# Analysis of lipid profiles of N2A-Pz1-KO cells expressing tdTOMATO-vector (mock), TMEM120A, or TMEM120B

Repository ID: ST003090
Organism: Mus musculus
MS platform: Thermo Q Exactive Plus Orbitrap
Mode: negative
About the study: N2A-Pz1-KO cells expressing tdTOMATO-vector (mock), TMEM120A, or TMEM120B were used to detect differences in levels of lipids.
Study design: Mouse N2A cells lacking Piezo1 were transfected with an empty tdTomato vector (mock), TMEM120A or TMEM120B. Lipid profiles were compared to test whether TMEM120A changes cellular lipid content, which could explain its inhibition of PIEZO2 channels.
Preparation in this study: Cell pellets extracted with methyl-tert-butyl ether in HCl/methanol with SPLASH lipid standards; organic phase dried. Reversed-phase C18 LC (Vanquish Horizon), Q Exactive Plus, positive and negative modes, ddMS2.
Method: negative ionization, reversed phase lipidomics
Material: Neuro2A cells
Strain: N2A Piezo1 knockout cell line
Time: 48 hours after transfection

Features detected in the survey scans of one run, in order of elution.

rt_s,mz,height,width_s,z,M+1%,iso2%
942,779.6796,7.6e4,12,1,52,-
942,559.5460,7.1e4,12,-,-,-
942,239.0958,5.9e4,46,-,-,-
943,647.6714,3.2e5,14,-,-,-
943,659.6711,2.4e5,15,1,55,-
943,631.6402,6.1e4,25,-,-,-
943,862.7906,5.9e4,16,1,57,-
943,844.7804,1.5e5,11,1,60,-
943,255.2274,5.7e4,8,-,-,-
944,661.6869,5.0e5,14,1,54,13
944,645.6556,1.6e5,14,1,45,-
944,735.5729,5.7e4,9,1,48,-
945,648.6747,1.4e5,18,-,-,-
945,827.7358,5.8e4,8,1,59,-
946,1017.7887,1.3e5,19,1,65,-
946,989.8028,8.9e4,17,1,32,-
946,299.2017,7.0e4,248,-,-,-
946,255.2394,6.5e4,75,-,-,-
946,283.2723,5.9e4,29,-,-,-
947,775.6155,1.9e5,58,1,60,-
947,794.7632,1.1e5,10,1,61,-
947,729.6774,7.7e4,10,-,-,-
947,1076.8311,6.5e4,16,1,86,-
948,905.8321,1.5e5,10,1,61,-
948,991.7742,8.1e4,16,1,43,-
948,1096.8184,7.7e4,16,-,-,-
948,1016.7859,7.6e4,17,-,-,-
949,1040.8293,5.8e5,19,1,71,-
949,770.6543,1.6e5,10,1,38,-
949,675.7042,1.6e5,26,1,49,-
949,927.9504,1.1e5,10,1,65,-
949,829.6948,1.0e5,11,1,50,-
949,1043.8040,9.3e4,18,-,-,-
949,255.2263,7.1e4,32,-,-,-
950,743.6338,1.5e5,11,1,54,-
950,283.2563,7.6e4,33,-,-,-
950,1122.8332,7.0e4,19,1,58,-
951,1067.8504,7.8e4,20,-,-,-
952,769.6513,1.0e5,9,-,-,-
952,1102.8462,6.4e4,21,1,81,-
952,855.7119,6.2e4,11,1,56,-
952,263.0354,1.0e5,183,-,-,-
952,725.6679,9.8e4,11,1,45,-
952,796.6696,7.2e4,11,1,57,-
955,819.7102,1.5e5,12,1,58,-
955,257.2399,1.3e5,7,-,-,-
955,1113.6001,1.1e5,10,1,49,-
955,1066.8470,9.7e4,22,-,-,-
955,286.0390,6.8e4,27,-,-,-
956,561.5617,1.7e5,10,-,-,-
957,820.7785,8.0e4,10,1,45,-
957,807.8197,5.7e4,14,-,-,-
958,846.7959,3.0e5,11,1,58,22
959,897.7794,1.2e5,10,1,58,-
959,872.8113,5.7e4,10,1,65,-
959,702.7229,9.5e4,13,-,-,-
959,562.5651,7.6e4,8,-,-,-
959,969.9985,6.2e4,12,-,-,-
960,937.7736,3.1e5,12,1,65,-
960,923.7946,8.9e4,12,1,83,-
962,934.8661,8.8e4,10,1,38,-
962,687.7040,8.2e4,17,1,57,-
962,283.2720,5.7e4,29,-,-,-
963,689.7198,2.0e5,18,1,55,16
963,283.2560,7.3e4,12,-,-,-
963,1042.8447,4.7e5,21,1,69,-
963,703.7353,3.3e5,16,1,61,17
963,701.7194,1.3e5,16,-,-,-
963,822.7937,6.0e4,10,-,-,-
964,1068.8626,5.0e5,20,-,-,-
964,933.8629,1.2e5,10,-,-,-
964,1150.8634,5.8e4,21,1,73,-
966,1071.8374,8.1e4,17,1,97,-
966,263.9498,6.4e4,80,-,-,-
967,1069.8660,3.4e5,20,1,44,-
967,795.7109,2.4e5,11,1,61,18
967,1044.8510,1.2e5,20,-,-,-
967,1045.8192,1.1e5,20,1,53,-
967,1044.8151,7.8e4,18,-,-,-
967,1053.8881,1.6e5,12,1,82,33
967,1094.8778,6.4e4,20,-,-,-
967,718.7539,6.4e4,27,-,-,-
968,821.7259,4.6e5,11,1,55,19
968,257.2399,1.7e5,12,-,-,-
968,255.2261,7.4e4,23,-,-,-
968,283.2561,6.9e4,8,-,-,-
970,847.7435,1.8e5,13,-,-,-
970,490.8919,1.7e5,386,-,-,-
970,286.0390,5.7e4,7,-,-,-
971,717.7507,1.2e5,25,-,-,-
972,848.7469,1.1e5,12,1,28,-
973,283.2562,6.6e4,7,-,-,-
974,874.8267,8.5e4,10,1,69,-
975,925.8104,1.8e5,12,1,67,-
975,901.8453,7.0e4,6,-,-,-
976,1027.8215,6.8e4,11,1,86,-
976,968.7815,1.2e5,11,-,-,-
976,900.8422,7.4e4,10,-,-,-
976,286.0390,6.4e4,4,-,-,-
977,926.8569,7.9e4,11,1,61,-
